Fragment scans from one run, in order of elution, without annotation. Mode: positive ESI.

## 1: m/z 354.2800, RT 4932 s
103.0445 1.00
175.0389 0.59
118.0642 0.44
337.2224 0.34
336.4031 0.09
294.1453 0.03

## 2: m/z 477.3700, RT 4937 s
459.4316 1.00
460.3490 0.51
418.2657 0.14
419.2266 0.14
433.2218 0.12
416.7025 0.12
391.8617 0.11
360.0265 0.10
318.9838 0.10
331.2056 0.08
442.3049 0.08
405.3466 0.08
449.4581 0.07
403.2999 0.06
445.2686 0.06
358.8506 0.06
199.0497 0.06
211.0424 0.06

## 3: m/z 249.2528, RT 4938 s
132.1380 1.00
118.1224 0.37
192.1377 0.04

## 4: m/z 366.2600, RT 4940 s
154.1194 1.00
256.7758 0.34
139.8475 0.31
173.8538 0.30
168.9832 0.29
267.7023 0.29
177.1451 0.28

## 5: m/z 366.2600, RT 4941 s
348.2389 1.00
306.2012 0.52
349.2856 0.47
309.1592 0.33
307.1120 0.31
308.2926 0.26
322.3108 0.24
324.2613 0.15
331.2390 0.14
238.2269 0.13
225.2724 0.12
356.8860 0.12
268.2048 0.12
132.1572 0.12
281.0352 0.11
330.2934 0.11
235.8990 0.10
279.1344 0.10

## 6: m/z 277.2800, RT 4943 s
146.1090 1.00
132.1159 0.36
259.2091 0.12
220.2423 0.07
217.1114 0.06
235.2892 0.04
178.1917 0.03
221.1212 0.03
180.0640 0.03
260.1147 0.03
219.1320 0.02
193.0475 0.02
201.1528 0.02
249.2109 0.02

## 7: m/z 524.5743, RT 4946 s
506.5843 1.00
507.5248 0.62
516.2040 0.19
268.2959 0.14
465.3781 0.12
439.3044 0.11
466.2745 0.10
464.3708 0.08
357.2189 0.07
489.3507 0.05
239.1928 0.05
421.4104 0.04
478.2137 0.04
424.5186 0.04
440.2457 0.03
438.4315 0.03
282.2453 0.03
462.3403 0.03

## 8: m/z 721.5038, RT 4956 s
703.8560 1.00
702.9351 0.82
595.4639 0.68
661.5985 0.36
660.8918 0.34
685.6565 0.33
704.4717 0.31
184.1632 0.29
662.9159 0.29
579.7441 0.26
663.6554 0.24
637.1304 0.22
597.6245 0.20
651.3892 0.18
634.6205 0.16
705.1014 0.16
580.6956 0.16
623.6494 0.15

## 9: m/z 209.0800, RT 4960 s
191.0060 1.00
149.0206 1.00
166.9223 0.53
152.0820 0.21
151.1245 0.08
135.1191 0.04
181.1335 0.04
163.1901 0.03
126.0798 0.03
167.9935 0.03
153.0587 0.03

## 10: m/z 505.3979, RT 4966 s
487.4724 1.00
488.5443 0.44
420.2414 0.41
445.6750 0.37
447.1958 0.26
463.2686 0.23
497.0182 0.21
221.1074 0.17
461.4810 0.17
417.2040 0.16
459.7887 0.16
355.3443 0.12
283.1504 0.12
444.6812 0.12
431.3771 0.11
253.2647 0.11
129.0907 0.10
311.3051 0.09

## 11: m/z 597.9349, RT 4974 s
579.6343 1.00
580.5606 0.73
537.9542 0.62
581.5691 0.56
513.1232 0.52
539.3044 0.35
466.7187 0.31
589.4417 0.23
411.4499 0.22
540.2965 0.18
341.2766 0.17
554.1538 0.16
480.6624 0.15
309.3639 0.14
551.4755 0.14
566.9825 0.14
556.4822 0.14
458.4527 0.13

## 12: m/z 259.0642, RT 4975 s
162.0770 1.00
199.1895 0.74
241.1526 0.58
185.1892 0.52
198.1401 0.50
229.1510 0.26
200.0402 0.21
202.1552 0.21
203.2146 0.20
231.0961 0.14
217.1153 0.12
159.0429 0.09
197.1137 0.08
213.1751 0.07
225.2374 0.06
214.0547 0.06
230.1831 0.06
201.2347 0.06

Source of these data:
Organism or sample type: Homo sapiens
Instrument: LTQ Orbitrap Velos
Run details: material: primary human airway epithelial cells; time: 48 h; extract: MPLEx chloroform/methanol, organic phase; method: lipidomics, positive mode, LTQ Orbitrap Velos, HSS T3 column; treatment: mock infection
Data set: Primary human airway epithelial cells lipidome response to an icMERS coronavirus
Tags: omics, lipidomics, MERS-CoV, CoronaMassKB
